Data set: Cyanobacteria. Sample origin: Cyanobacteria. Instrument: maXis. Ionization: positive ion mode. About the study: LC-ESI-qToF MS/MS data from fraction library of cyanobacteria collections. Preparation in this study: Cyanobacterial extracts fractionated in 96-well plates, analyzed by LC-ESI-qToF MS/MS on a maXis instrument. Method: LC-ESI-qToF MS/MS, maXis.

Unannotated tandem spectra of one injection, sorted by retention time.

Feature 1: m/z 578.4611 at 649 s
<pre>
164.0738: 30
264.2674: 72
329.2654: 52
330.2383: 51
331.2834: 61
368.2893: 66
369.2991: 70
370.2763: 45
371.2801: 29
371.3127: 35
386.3030: 29
401.2888: 31
410.3024: 100
411.3041: 28
411.3425: 33
412.3168: 28
426.3409: 52
449.3594: 31
450.3365: 43
452.3503: 42
466.3618: 28
468.3952: 36
492.3825: 48
560.4424: 79
561.4478: 74
575.4217: 53
575.4901: 57
576.4365: 45
</pre>

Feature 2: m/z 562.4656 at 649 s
<pre>
123.0788: 3
167.1010: 3
186.1223: 3
203.0540: 3
226.9520: 3
264.2683: 7
265.2750: 3
279.1078: 3
282.2859: 4
308.1094: 3
396.1344: 3
402.4259: 3
406.4004: 3
461.3490: 3
492.4243: 3
499.4843: 3
515.4924: 4
521.2473: 3
524.2890: 4
525.3085: 3
548.4974: 8
559.3761: 5
559.4361: 6
559.4657: 11
560.2505: 3
560.2994: 4
560.3995: 24
562.4592: 100
</pre>

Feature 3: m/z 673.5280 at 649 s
<pre>
118.1238: 2
123.1186: 3
125.0607: 3
195.1266: 2
204.1901: 2
209.0881: 2
226.9520: 2
236.1280: 2
276.2588: 2
329.2131: 2
342.3188: 2
366.2309: 2
371.2682: 2
405.2777: 2
503.2990: 3
533.1562: 2
585.4070: 3
595.4808: 2
604.4891: 4
611.4681: 7
641.4603: 2
642.9330: 3
656.5006: 3
670.4310: 3
670.5260: 4
671.3416: 2
671.4836: 49
673.5210: 100
</pre>

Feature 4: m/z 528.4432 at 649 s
<pre>
123.0612: 6
150.0912: 7
184.8916: 7
186.0245: 8
190.1297: 7
226.9554: 9
254.1299: 6
288.9082: 6
310.3088: 6
348.2854: 10
358.3062: 6
360.2854: 100
361.2910: 8
361.3416: 11
391.2888: 7
397.2562: 6
398.3309: 6
441.3417: 6
465.3977: 7
469.4166: 6
510.4297: 16
511.4270: 7
514.4662: 8
525.2902: 9
525.6014: 6
526.4221: 8
526.5059: 6
528.4384: 45
</pre>

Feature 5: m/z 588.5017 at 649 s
<pre>
95.0885: 7
99.0850: 10
131.0060: 6
163.1496: 11
185.0675: 6
187.1501: 11
189.1539: 7
192.1052: 8
254.9459: 6
335.2268: 8
346.2407: 6
368.3326: 6
433.3751: 6
494.4018: 6
519.2742: 6
523.3807: 8
523.4399: 7
544.4518: 6
546.1854: 6
556.5134: 6
567.3221: 7
570.5027: 9
571.4777: 6
585.4393: 11
585.4925: 11
586.3984: 10
586.5789: 13
588.4930: 100
</pre>

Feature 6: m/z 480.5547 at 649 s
<pre>
107.0816: 7
159.1175: 7
189.0116: 6
200.1152: 6
206.0432: 13
206.0706: 7
242.2834: 6
256.2697: 7
257.2934: 5
280.1062: 8
283.3232: 6
296.2963: 6
351.3629: 5
394.2787: 6
403.3687: 6
436.6836: 7
437.3458: 6
439.1316: 6
441.2920: 14
442.3004: 7
443.3369: 10
454.9886: 5
460.4005: 6
461.4260: 5
463.3764: 5
477.3738: 6
478.2155: 6
480.5492: 100
</pre>

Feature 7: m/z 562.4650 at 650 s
<pre>
158.9629: 2
159.1201: 1
183.1933: 1
207.0967: 1
226.9533: 2
235.0921: 1
264.2664: 2
271.8929: 1
277.2125: 2
362.9211: 2
401.3528: 1
402.7097: 1
420.3242: 1
473.3145: 1
502.7435: 1
524.2730: 3
525.2703: 2
526.2728: 2
548.4940: 4
559.3079: 1
559.3831: 2
559.4305: 7
559.4633: 6
560.2434: 7
560.3912: 14
560.4465: 16
560.8181: 2
562.4594: 100
</pre>

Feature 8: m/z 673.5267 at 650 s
<pre>
137.1262: 3
159.1201: 3
212.0630: 3
288.1342: 3
294.2201: 3
323.2021: 3
395.9761: 3
415.2269: 4
444.3324: 3
484.3592: 3
495.4470: 3
534.1681: 3
539.4053: 3
584.8056: 3
585.4283: 3
611.4728: 3
612.4747: 6
613.4765: 7
626.4272: 3
636.2941: 3
640.9617: 3
641.5060: 3
669.4403: 5
670.4821: 4
671.4850: 88
671.7577: 5
671.8557: 3
673.5213: 100
</pre>

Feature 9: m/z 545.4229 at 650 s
<pre>
119.0843: 5
131.0810: 4
133.0228: 4
141.0531: 4
154.0421: 4
160.9960: 4
184.0942: 5
198.2137: 5
206.1973: 4
305.1696: 4
320.1572: 5
333.1520: 5
362.1973: 5
391.3598: 5
395.3546: 4
417.9649: 5
420.2762: 4
430.1909: 4
446.3568: 5
458.2531: 4
470.3790: 6
482.4600: 5
483.3435: 4
501.3967: 5
503.3702: 5
537.2914: 4
543.4030: 12
545.4183: 100
</pre>

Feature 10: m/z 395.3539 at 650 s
<pre>
111.1124: 6
159.1151: 6
160.1209: 6
170.9826: 7
175.1272: 6
210.0217: 6
222.1030: 6
226.9537: 5
228.1771: 5
238.1694: 6
267.1000: 5
299.2703: 7
324.3768: 7
326.8549: 5
345.0384: 5
392.3645: 6
393.2170: 7
393.2994: 5
395.3505: 100
</pre>

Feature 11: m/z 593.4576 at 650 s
<pre>
255.2099: 4
264.3229: 4
282.3158: 5
309.1496: 4
312.3317: 4
314.2799: 4
319.0932: 5
323.1949: 4
324.2441: 4
331.3174: 4
342.2932: 4
368.3175: 4
378.3118: 5
382.2902: 4
389.8415: 4
439.2705: 4
441.2834: 5
457.3140: 4
510.4215: 4
531.4232: 4
556.8236: 6
558.5228: 4
566.2989: 5
590.3910: 7
590.4477: 14
591.3875: 7
591.4589: 9
593.4521: 100
</pre>

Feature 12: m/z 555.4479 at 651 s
<pre>
105.0830: 6
121.1106: 6
163.1548: 5
188.9460: 5
211.1452: 5
213.1306: 5
233.1252: 5
267.1944: 5
278.0648: 6
281.1065: 5
281.1332: 7
291.2473: 6
300.1800: 5
312.3177: 8
314.2552: 5
352.7949: 5
399.2702: 5
420.1773: 5
475.4299: 5
484.3898: 5
497.4136: 5
498.4323: 7
512.4501: 5
520.4800: 6
551.2722: 5
553.3764: 5
553.4386: 11
555.4415: 100
</pre>

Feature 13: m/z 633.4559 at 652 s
<pre>
154.1311: 4
158.9710: 4
209.1170: 4
209.1918: 4
211.0927: 48
212.0976: 7
226.9482: 10
235.0906: 5
316.0749: 4
351.1729: 4
362.9263: 8
386.6728: 4
424.3777: 6
430.9129: 6
443.3480: 4
445.3436: 6
446.3510: 6
504.3759: 6
543.3913: 5
544.4011: 4
546.3904: 4
573.4972: 4
630.3688: 4
630.4835: 5
630.5679: 4
631.4448: 9
631.5013: 16
633.4504: 100
</pre>

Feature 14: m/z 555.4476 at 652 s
<pre>
123.1164: 9
146.1113: 13
179.1349: 9
184.8890: 9
188.9433: 9
283.3334: 9
303.1910: 9
318.2406: 11
376.3208: 10
381.2713: 9
383.2832: 8
421.3736: 9
439.3081: 9
460.2641: 10
465.3336: 10
497.4422: 9
506.3252: 11
512.4516: 8
517.4921: 10
524.2647: 12
539.4065: 9
540.4749: 11
552.3756: 10
552.4284: 15
552.4713: 12
553.3950: 9
553.4395: 17
555.4482: 100
</pre>

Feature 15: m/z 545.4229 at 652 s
<pre>
96.0224: 7
165.0518: 7
171.0607: 6
212.1499: 8
271.1979: 6
279.1512: 8
290.1912: 6
305.1340: 6
328.1624: 7
343.1887: 6
344.7168: 6
348.1924: 7
352.2703: 7
356.2260: 6
361.1993: 7
363.3270: 6
444.2150: 6
457.4247: 6
483.3742: 6
526.2992: 6
531.3796: 6
542.4046: 10
542.4570: 7
543.2825: 6
543.3146: 6
543.3887: 9
543.4358: 19
545.4171: 100
</pre>

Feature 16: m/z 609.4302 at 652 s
<pre>
134.1039: 7
149.1462: 8
151.0408: 7
171.1310: 7
208.0559: 44
209.0623: 11
323.1592: 8
331.1252: 53
355.1777: 7
368.2412: 8
423.3602: 100
423.4434: 7
424.3638: 22
425.2843: 7
458.4725: 9
494.6721: 7
553.3912: 7
575.9879: 8
585.4460: 8
589.3967: 7
600.2114: 8
604.3534: 8
605.4618: 7
606.4224: 10
606.4811: 14
606.5242: 7
607.4833: 12
609.4297: 41
</pre>

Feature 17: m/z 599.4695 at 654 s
<pre>
97.0707: 11
157.1005: 10
158.9678: 11
169.1088: 15
175.0746: 11
204.1078: 9
221.1135: 9
226.9518: 10
239.1231: 11
341.1455: 10
345.2086: 11
345.2492: 9
350.2486: 11
353.3620: 11
369.6979: 11
452.4030: 11
530.4304: 15
533.4647: 14
539.4282: 11
551.4266: 11
576.3368: 10
581.4825: 9
596.4718: 16
596.5294: 12
596.5844: 13
597.2664: 10
597.4465: 85
599.4665: 100
</pre>

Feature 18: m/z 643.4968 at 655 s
<pre>
108.0891: 5
136.1072: 5
157.9522: 5
177.0948: 5
246.1067: 5
247.1382: 6
343.1875: 5
363.2168: 5
366.2386: 5
371.1609: 5
374.9088: 5
379.2025: 5
397.2801: 5
477.3629: 5
479.3376: 11
544.5168: 5
573.4636: 7
577.4310: 5
583.4719: 6
584.4740: 7
599.4799: 6
606.4049: 5
608.5240: 6
639.4569: 8
640.4567: 50
640.9467: 8
641.4702: 36
643.4910: 100
</pre>

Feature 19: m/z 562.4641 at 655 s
<pre>
176.9730: 5
189.1649: 6
210.0706: 5
226.9530: 5
308.1145: 5
347.1858: 5
350.1068: 6
362.9250: 9
368.6651: 7
376.2164: 5
406.3844: 5
417.3668: 5
430.9156: 6
436.3510: 5
437.3535: 5
449.8916: 5
451.4126: 6
462.3714: 6
483.4439: 6
545.4428: 5
550.9262: 6
559.3812: 10
559.4304: 29
560.2518: 9
560.3940: 22
560.4449: 100
560.7189: 5
562.4595: 54
</pre>

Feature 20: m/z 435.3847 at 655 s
<pre>
95.0866: 7
133.0985: 8
161.0970: 8
197.1168: 6
226.9550: 7
242.1512: 6
268.2690: 7
270.3125: 4
338.1777: 6
410.4106: 9
413.1609: 7
433.3337: 6
433.3627: 6
433.4497: 7
435.3804: 100
</pre>

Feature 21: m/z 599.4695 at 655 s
<pre>
107.0816: 17
158.9621: 18
171.0762: 15
247.1382: 17
269.0943: 17
285.1452: 18
295.1904: 20
313.2750: 21
315.9049: 20
343.2254: 18
345.2231: 18
352.2215: 15
399.2621: 18
406.3322: 17
414.7808: 17
422.1254: 18
529.4419: 16
531.5491: 20
532.4764: 17
535.3934: 26
550.4358: 21
551.4290: 19
557.4576: 22
579.0248: 21
596.4567: 24
597.0264: 17
597.3433: 21
597.4420: 100
</pre>

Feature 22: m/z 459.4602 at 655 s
<pre>
112.0248: 6
119.0886: 6
121.0996: 5
135.1199: 10
137.1331: 5
159.9647: 5
191.1830: 6
203.1732: 5
203.8944: 7
209.1946: 6
219.2085: 6
233.2284: 7
279.1743: 5
284.2687: 6
317.3195: 5
343.3581: 5
344.3310: 5
387.4019: 6
392.3683: 5
414.4241: 6
415.4284: 12
438.4447: 5
441.4442: 9
442.4482: 8
443.2840: 5
444.4455: 5
457.3163: 14
459.4566: 100
</pre>

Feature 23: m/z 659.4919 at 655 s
<pre>
105.0707: 7
181.0981: 7
223.0947: 7
252.8741: 7
263.1236: 7
263.1495: 7
281.1098: 7
307.1091: 7
365.2566: 8
379.1948: 9
422.2849: 7
436.3385: 9
443.2965: 8
450.2462: 9
453.2878: 7
531.3869: 7
571.4207: 7
573.4397: 13
596.4688: 9
599.4685: 7
640.4879: 7
642.5175: 7
645.4437: 7
656.4252: 12
656.4944: 23
656.6414: 7
657.4906: 44
659.4898: 100
</pre>

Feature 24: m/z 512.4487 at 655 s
<pre>
186.1522: 7
189.1649: 7
224.2437: 7
254.2949: 6
268.2983: 7
271.1617: 6
282.3090: 7
310.3054: 7
402.8653: 6
439.4038: 6
439.4413: 7
441.3005: 8
446.3651: 6
461.5628: 8
469.3779: 9
472.1200: 7
473.3403: 9
473.4096: 7
496.4619: 7
508.8039: 7
509.4097: 6
509.5898: 17
510.3148: 7
510.3696: 10
510.4290: 9
510.6507: 6
510.8436: 8
512.4444: 100
</pre>

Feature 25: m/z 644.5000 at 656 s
<pre>
153.1023: 6
159.0723: 6
195.1322: 6
213.0291: 8
218.0725: 7
221.2317: 6
235.1045: 8
250.2171: 6
319.2993: 6
335.2851: 7
367.0896: 6
391.2140: 7
423.3120: 8
471.1171: 6
559.3906: 6
561.4169: 9
573.4205: 6
575.4171: 6
581.4430: 6
582.4561: 11
583.4622: 27
584.4660: 7
613.4835: 6
639.5461: 6
640.4619: 29
641.4711: 30
642.4890: 29
644.4932: 100
</pre>

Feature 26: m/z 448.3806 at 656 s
<pre>
153.0876: 6
206.9924: 4
231.1873: 4
249.1855: 5
286.2957: 5
368.8217: 5
375.2673: 5
379.2916: 5
391.2258: 4
393.7769: 5
404.8050: 4
407.0185: 5
407.3173: 5
413.2014: 5
423.3208: 4
445.3102: 5
445.3522: 7
446.3642: 7
446.3969: 7
448.3745: 100
</pre>

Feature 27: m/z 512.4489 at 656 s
<pre>
116.0480: 6
119.0821: 5
133.1054: 5
155.1110: 7
178.0788: 5
179.0655: 5
249.1510: 6
254.2473: 5
257.1817: 4
345.3303: 6
435.3703: 5
437.3493: 5
454.3308: 4
455.8890: 5
459.4785: 5
469.3476: 4
470.3658: 4
471.3832: 5
489.7924: 4
493.4817: 7
506.2032: 5
509.3850: 7
509.4312: 5
509.5382: 5
509.5912: 11
510.4161: 18
510.5612: 11
512.4431: 100
</pre>

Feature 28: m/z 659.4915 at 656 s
<pre>
122.0960: 9
191.0639: 8
197.0874: 10
227.1619: 9
235.1320: 9
241.1425: 10
259.1388: 9
327.2074: 9
369.2690: 9
379.2025: 10
435.2540: 9
449.3808: 10
491.3456: 9
517.4612: 9
518.4611: 9
532.3569: 9
536.5071: 10
555.4871: 9
569.8088: 9
593.5012: 10
597.4800: 10
655.4929: 18
656.4225: 14
656.4933: 33
657.3771: 17
657.4797: 68
657.5554: 16
659.4828: 100
</pre>

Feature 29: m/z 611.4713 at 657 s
<pre>
173.0839: 1
193.1991: 1
291.9438: 1
319.3135: 1
331.1209: 1
355.2852: 1
359.2108: 1
383.3374: 1
397.2799: 1
400.3245: 1
423.3593: 1
424.2585: 1
441.3291: 1
507.3669: 1
530.4282: 1
541.4557: 1
542.4648: 1
543.3917: 1
550.4645: 1
569.3862: 1
577.9332: 1
595.5195: 1
608.4434: 1
608.4933: 1
609.3630: 1
609.4215: 2
609.4678: 3
611.4641: 100
</pre>

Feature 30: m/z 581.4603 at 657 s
<pre>
161.1247: 1
166.1658: 1
225.1595: 1
230.1112: 1
270.2774: 1
308.8904: 1
325.2446: 1
329.2663: 1
330.2488: 2
332.2308: 1
369.2919: 1
410.3005: 1
412.3187: 1
419.6631: 1
450.3327: 1
455.4687: 1
485.3943: 4
494.5699: 1
511.4019: 1
511.4694: 1
517.4606: 6
560.4360: 2
561.9164: 1
562.4216: 1
577.1726: 2
578.4577: 2
579.4432: 8
581.4543: 100
</pre>

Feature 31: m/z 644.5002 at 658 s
<pre>
142.0262: 10
247.2007: 11
283.1121: 11
286.2586: 12
311.1823: 11
315.1200: 10
329.1435: 11
360.2187: 10
373.7689: 11
409.2878: 16
479.3259: 20
487.4104: 11
512.4467: 10
527.5048: 11
575.4163: 12
581.4568: 21
583.4635: 19
601.4586: 12
624.5253: 14
640.4556: 20
640.9398: 12
641.0217: 12
641.4750: 78
641.9744: 10
642.4973: 50
642.6604: 10
642.7007: 12
644.4938: 100
</pre>

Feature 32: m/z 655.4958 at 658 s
<pre>
110.1034: 6
127.0719: 6
177.0603: 7
197.0804: 6
199.1337: 7
302.1520: 7
309.1494: 7
311.1823: 6
337.2450: 7
355.2722: 7
361.1940: 7
387.2911: 7
423.3267: 8
438.3571: 6
491.3220: 7
517.4514: 19
534.1723: 7
550.4286: 6
569.7708: 7
575.2759: 6
595.4655: 20
617.3786: 8
652.4016: 7
652.5205: 8
652.5403: 7
653.4741: 100
653.6011: 6
655.4868: 86
</pre>

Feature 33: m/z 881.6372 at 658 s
<pre>
145.0929: 6
158.9669: 10
184.8861: 7
224.0201: 6
225.0669: 6
226.9512: 15
253.1440: 6
261.1161: 5
307.0707: 7
313.2890: 7
320.8637: 9
413.0475: 6
438.4863: 6
471.1084: 7
485.4019: 6
532.2283: 6
581.4531: 6
611.4564: 9
655.4279: 6
696.7672: 6
820.6546: 7
839.5374: 6
857.5389: 8
878.5490: 8
879.4950: 15
879.6116: 7
879.6536: 12
881.6307: 100
</pre>

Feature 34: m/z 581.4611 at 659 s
<pre>
330.2367: 1
517.4587: 1
578.4594: 1
579.4466: 1
581.4550: 100
</pre>

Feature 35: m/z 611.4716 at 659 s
<pre>
109.1032: 1
176.0421: 1
195.1431: 1
208.0560: 1
225.1146: 1
225.8169: 1
255.2318: 1
282.3121: 1
293.2135: 1
297.1801: 1
311.2875: 1
324.3369: 1
425.2878: 1
441.3162: 1
501.3470: 1
503.2159: 1
506.3864: 1
506.7358: 1
507.3608: 1
531.4247: 2
551.5144: 1
553.5916: 1
555.4740: 1
608.4190: 1
608.6757: 1
609.4490: 5
609.4891: 2
611.4640: 100
</pre>

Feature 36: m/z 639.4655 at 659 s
<pre>
109.0990: 13
123.0853: 17
135.0804: 12
220.0991: 12
253.2579: 15
263.1266: 14
300.1416: 18
329.1722: 12
335.1609: 12
343.2729: 15
349.1761: 13
363.1709: 16
377.3132: 13
409.2658: 18
523.3711: 13
571.4764: 25
572.4666: 13
572.5720: 15
580.4283: 18
582.4553: 18
593.4740: 15
602.4849: 14
607.4929: 15
635.5049: 12
636.8917: 16
637.4317: 22
637.4718: 45
639.4583: 100
</pre>

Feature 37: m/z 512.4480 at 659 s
<pre>
105.0666: 4
106.9477: 5
131.0854: 5
133.1030: 5
151.1090: 5
161.1391: 5
174.9373: 4
177.1622: 6
179.1107: 4
226.9458: 5
270.2758: 4
277.1558: 6
333.2834: 5
402.4216: 5
405.4016: 4
416.3871: 7
457.4496: 5
460.4342: 5
467.4648: 5
470.3890: 6
481.4325: 4
482.3194: 5
494.4545: 4
497.4286: 11
509.4606: 8
510.4008: 7
510.5585: 6
512.4420: 100
</pre>

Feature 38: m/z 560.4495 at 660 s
<pre>
107.0857: 12
119.0907: 13
121.1020: 23
135.1169: 10
147.1192: 10
150.1393: 8
159.1192: 12
175.1459: 11
177.1657: 13
187.1469: 11
189.1615: 12
226.9398: 9
260.2343: 9
273.2549: 10
435.3949: 8
463.4292: 10
464.4338: 10
481.4414: 25
503.4550: 9
523.4460: 20
524.4438: 10
541.4574: 14
542.4636: 12
543.4583: 10
557.4138: 9
557.4669: 16
558.4327: 18
560.4427: 100
</pre>

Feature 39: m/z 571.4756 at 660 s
<pre>
111.1165: 4
123.1185: 3
159.1023: 4
179.1799: 5
188.1480: 4
192.0471: 3
210.0848: 4
251.1969: 4
265.2132: 4
270.2471: 3
303.2633: 3
313.1725: 4
315.1852: 6
396.0191: 4
433.3664: 3
440.3760: 4
442.3412: 3
445.4022: 4
498.5034: 3
503.3990: 5
506.3282: 4
530.5396: 3
551.4490: 3
557.4147: 3
566.3028: 3
569.4732: 38
569.5725: 3
571.4675: 100
</pre>

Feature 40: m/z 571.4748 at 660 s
<pre>
95.0788: 2
105.0667: 2
135.1176: 2
137.0936: 2
145.9934: 2
177.0922: 2
190.1681: 2
266.2192: 2
297.9499: 2
307.1127: 2
308.1075: 2
313.1236: 2
313.2750: 3
322.3546: 2
341.2041: 3
413.2379: 2
416.4525: 2
439.3872: 2
501.4367: 2
503.4094: 3
503.4532: 2
507.3773: 2
511.4561: 2
554.4543: 3
568.4703: 4
569.3330: 2
569.4731: 25
571.4692: 100
</pre>

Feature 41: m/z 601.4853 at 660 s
<pre>
133.0595: 5
146.1094: 6
207.0985: 6
266.2906: 6
302.8756: 6
315.1625: 6
315.1898: 5
329.1689: 5
342.1717: 6
347.1989: 6
351.3108: 6
394.8916: 6
397.2841: 6
436.2513: 5
517.4783: 6
518.3480: 7
533.4138: 6
534.4652: 6
536.3598: 5
539.4503: 9
541.4606: 8
542.4614: 6
544.3033: 5
583.4682: 6
598.4504: 7
599.4638: 98
599.8699: 6
601.4777: 100
</pre>

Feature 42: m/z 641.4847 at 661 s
<pre>
106.9499: 3
129.0925: 4
143.0885: 3
149.1340: 3
161.1374: 4
185.1705: 3
203.0254: 3
233.1039: 5
238.9009: 4
259.1421: 3
272.0540: 5
365.2262: 3
469.3487: 3
479.3281: 4
572.4650: 5
573.4064: 4
574.4200: 4
577.4120: 3
581.4603: 4
582.4428: 6
583.4789: 5
590.5132: 4
598.4035: 4
626.5516: 3
638.3979: 6
639.4585: 56
639.5967: 4
641.4786: 100
</pre>

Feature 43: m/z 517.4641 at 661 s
<pre>
117.0601: 9
133.1031: 6
154.0965: 6
157.1004: 6
159.1176: 6
175.1531: 6
226.9461: 7
242.9279: 8
318.2689: 6
343.2918: 6
416.3916: 6
441.3000: 6
449.3852: 9
453.3896: 6
479.4220: 6
488.3929: 6
497.4319: 6
498.4690: 9
499.4420: 7
501.4656: 8
512.9336: 8
514.4598: 11
514.5257: 9
515.3593: 10
515.4018: 25
515.4424: 100
515.5075: 19
515.7547: 9
</pre>

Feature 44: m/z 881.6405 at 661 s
<pre>
213.1308: 55
226.9507: 100
264.2821: 65
277.1462: 61
281.1232: 52
301.1739: 59
321.1300: 65
335.2670: 63
429.3243: 60
447.3791: 54
495.2387: 68
499.4687: 62
509.3428: 59
538.3436: 52
540.1415: 56
543.4586: 55
565.4229: 61
572.4774: 68
583.2241: 52
601.5040: 57
614.4893: 62
661.4699: 54
698.4234: 59
744.2877: 54
877.5861: 62
879.3577: 57
879.4939: 57
879.5801: 99
</pre>

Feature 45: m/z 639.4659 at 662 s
<pre>
137.1357: 1
165.1184: 1
183.0624: 1
195.0797: 1
199.1706: 1
251.2070: 1
257.1119: 1
286.1649: 1
348.0732: 1
361.1020: 1
362.9253: 1
369.3076: 1
383.2291: 1
415.3774: 1
469.3656: 2
515.3644: 1
570.4539: 1
572.4786: 1
579.4401: 3
581.4502: 2
582.4884: 1
597.4181: 2
608.5642: 1
625.4516: 1
636.4592: 2
636.4980: 1
637.4566: 4
639.4599: 100
</pre>

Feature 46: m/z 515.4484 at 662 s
<pre>
133.1056: 2
137.1427: 2
149.1317: 2
189.0146: 1
224.2052: 2
226.9617: 1
242.9221: 1
247.0009: 2
262.8529: 2
276.2394: 2
294.2716: 1
306.2347: 2
325.3313: 1
397.3401: 2
398.2928: 2
435.3710: 2
441.0414: 2
479.4182: 1
496.4570: 2
497.4506: 3
501.7716: 2
512.3729: 2
512.4431: 11
512.5241: 1
513.3918: 3
513.4498: 13
513.8168: 2
515.4437: 100
</pre>

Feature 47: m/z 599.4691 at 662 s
<pre>
96.0264: 8
108.0809: 6
109.0182: 6
116.0739: 6
121.1020: 6
147.1139: 7
205.1585: 6
226.9568: 12
228.9597: 6
244.0973: 11
274.2088: 6
283.2599: 8
292.2675: 6
294.2443: 6
343.2258: 7
344.2295: 6
345.1681: 6
365.3217: 6
447.3123: 6
453.1274: 7
474.2204: 6
529.4686: 6
535.4666: 6
539.4485: 19
557.3738: 7
596.4910: 11
597.4457: 31
599.4655: 100
</pre>

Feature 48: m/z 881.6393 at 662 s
<pre>
185.0922: 3
226.9550: 6
249.1922: 4
263.0724: 3
347.2197: 3
370.1536: 3
379.3387: 3
383.2952: 3
385.1639: 3
413.2384: 3
425.2888: 3
431.2461: 3
464.3385: 3
482.1807: 3
515.4454: 4
516.4697: 3
518.3395: 4
522.2802: 3
522.6031: 3
589.2764: 3
627.4844: 3
719.6329: 4
747.5065: 3
750.8623: 4
878.6199: 3
878.6631: 4
879.6118: 7
881.6313: 100
</pre>

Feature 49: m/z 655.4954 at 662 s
<pre>
145.1003: 7
159.1228: 8
187.0741: 7
196.1124: 9
234.0958: 8
237.2092: 7
269.1404: 8
272.1429: 7
323.2310: 9
348.2589: 7
380.2076: 7
391.3012: 8
427.3311: 7
492.5500: 7
495.4564: 7
503.3698: 7
515.4073: 7
560.3568: 7
571.3929: 8
589.4069: 8
590.4703: 7
593.4810: 13
595.4641: 10
599.3102: 7
652.4454: 13
652.5049: 17
653.4763: 72
655.4907: 100
</pre>

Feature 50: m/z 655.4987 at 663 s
<pre>
138.1021: 7
141.1263: 8
161.1323: 7
233.0752: 9
245.1086: 6
264.2767: 8
338.2106: 6
395.2776: 7
416.1721: 6
441.2873: 7
447.9221: 7
477.3149: 7
499.3395: 7
503.3667: 7
504.3716: 6
515.4402: 8
516.4381: 9
517.4358: 7
536.4379: 7
545.3763: 6
571.3872: 6
587.4234: 8
595.4866: 7
602.5342: 7
652.4808: 16
653.4158: 12
653.4767: 31
655.4908: 100
</pre>

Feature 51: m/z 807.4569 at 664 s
<pre>
134.0692: 10
172.1295: 9
173.1337: 8
195.0988: 9
211.1479: 12
226.9553: 15
239.1654: 8
349.1428: 9
351.0793: 8
462.2286: 16
534.2626: 17
535.2692: 100
536.2714: 40
536.8114: 10
537.2737: 10
598.3817: 8
617.4924: 8
626.4318: 10
637.3561: 9
639.4522: 11
676.4232: 15
789.4454: 13
803.4918: 10
803.5295: 10
804.5183: 9
805.5622: 44
805.6479: 14
807.4561: 65
</pre>
